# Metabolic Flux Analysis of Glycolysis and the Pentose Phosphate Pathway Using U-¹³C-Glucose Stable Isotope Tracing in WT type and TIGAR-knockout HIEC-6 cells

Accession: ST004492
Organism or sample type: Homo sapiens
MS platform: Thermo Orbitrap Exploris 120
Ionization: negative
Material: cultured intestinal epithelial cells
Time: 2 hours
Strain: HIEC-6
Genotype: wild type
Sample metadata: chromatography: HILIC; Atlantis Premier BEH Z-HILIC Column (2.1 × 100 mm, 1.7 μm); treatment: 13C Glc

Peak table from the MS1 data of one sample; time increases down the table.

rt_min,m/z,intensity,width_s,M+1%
0.88,290.9123,2.5e5,1,-
0.88,142.9533,2.4e5,2,-
0.88,213.8457,1.8e5,2,-
0.88,142.0873,1.7e5,2,-
0.89,186.8466,9.5e5,1,-
0.89,168.9893,6.3e5,5,-
0.89,117.9288,5.7e5,2,-
0.89,343.9816,3.1e5,2,11
0.90,73.0295,2.7e5,11,-
0.90,149.0608,1.9e5,5,-
0.91,235.9736,1.6e6,1,-
0.91,165.8373,5.0e5,2,-
0.92,160.9355,1.2e6,1,-
0.92,163.8403,5.3e5,5,-
0.92,142.0874,2.9e5,4,-
0.92,166.0509,2.7e5,1,-
0.92,80.9652,1.9e5,3,-
0.93,235.9737,1.7e6,4,-
0.94,142.9249,3.2e5,1,-
0.94,92.9280,2.1e5,11,-
0.94,160.9355,1.2e6,3,-
0.94,118.9269,2.6e5,3,-
0.95,159.9392,4.8e5,2,-
0.95,117.9287,1.0e6,6,-
0.95,267.9919,3.8e5,4,9
0.95,138.0561,2.4e5,4,-
0.96,166.0510,9.5e5,4,11
0.96,114.9341,4.7e5,4,-
0.96,169.0700,3.4e5,4,8
0.96,122.0612,2.4e5,4,12
0.96,146.9660,3.8e5,9,-
0.96,142.9249,3.1e5,2,-
0.96,119.9470,3.1e5,11,-
0.96,118.9269,2.6e5,7,-
0.97,249.9813,2.6e5,5,8
0.99,160.9355,1.3e6,2,-
0.99,114.9341,4.5e5,1,-
0.99,154.9474,2.0e5,57,-
1.00,191.9838,2.5e5,5,-
1.00,142.9250,3.2e5,19,-
